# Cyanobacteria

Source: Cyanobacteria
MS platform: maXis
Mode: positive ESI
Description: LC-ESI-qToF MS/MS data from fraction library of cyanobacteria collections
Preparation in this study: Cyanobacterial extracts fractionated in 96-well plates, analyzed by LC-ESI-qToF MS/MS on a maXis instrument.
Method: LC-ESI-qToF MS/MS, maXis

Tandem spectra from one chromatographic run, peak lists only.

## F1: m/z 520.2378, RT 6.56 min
strong (>30%): 520.2435
medium (5-30%): 107.9663 278.1425 321.0958 353.0726 480.5168 507.5189 511.2469 517.3640 518.3806

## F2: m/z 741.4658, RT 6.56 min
strong (>30%): 741.4734
medium (5-30%): 162.0500 255.1590 263.1716 277.1808 279.1292 421.3050 447.0714 449.7468 494.2664

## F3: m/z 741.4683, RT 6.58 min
strong (>30%): 741.4762
medium (5-30%): 61.0703 243.0824 257.1595 277.1747 285.2370 316.2042 437.3535 486.1041 644.5151

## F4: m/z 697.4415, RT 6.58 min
strong (>30%): 697.4488
medium (5-30%): 125.0631 223.0766 223.1361 235.1296 242.0812 483.0419 599.3387 641.1093 682.8923

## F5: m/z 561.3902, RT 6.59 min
strong (>30%): 447.0627 483.0397 485.0393 486.0320
medium (5-30%): 245.1533 268.9726 271.1704 448.0646 519.5196 528.4996

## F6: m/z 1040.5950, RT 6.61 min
strong (>30%): 1040.6040
medium (5-30%): 184.0727 767.5344
weak (<5%): 140.1433 579.3477 581.3315 766.8619 805.6651 833.9786 955.9395

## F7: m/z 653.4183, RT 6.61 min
strong (>30%): 653.4166
medium (5-30%): 506.2289 554.3106 632.4216 649.3611
weak (<5%): 111.0360 166.0648 226.9486 568.2659 570.8050

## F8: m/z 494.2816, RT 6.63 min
strong (>30%): 276.1192 494.2862
medium (5-30%): 216.1023 247.1141 277.1188 287.1123 317.1427 473.2810 476.2766 492.2693

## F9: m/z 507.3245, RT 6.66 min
strong (>30%): 507.3275
medium (5-30%): 180.1026 187.1101 220.1686 380.7474 381.2456 381.7552 406.2727 435.2649 472.2852

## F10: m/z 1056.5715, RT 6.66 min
strong (>30%): 1056.5786
medium (5-30%): 97.0827 252.1734 364.1677 659.3425 707.4483 829.5591 944.0213 1040.6221 1054.5853

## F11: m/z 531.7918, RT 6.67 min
strong (>30%): 528.7860 529.2898 529.7879
medium (5-30%): 196.1333 239.1424 432.7264 483.1907 494.2865 530.2888 531.7931

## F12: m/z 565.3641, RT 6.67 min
strong (>30%): 565.3718
medium (5-30%): 121.1110 185.0750 485.0336 489.0070 528.7836 531.7853 532.2945 552.9456 562.3160
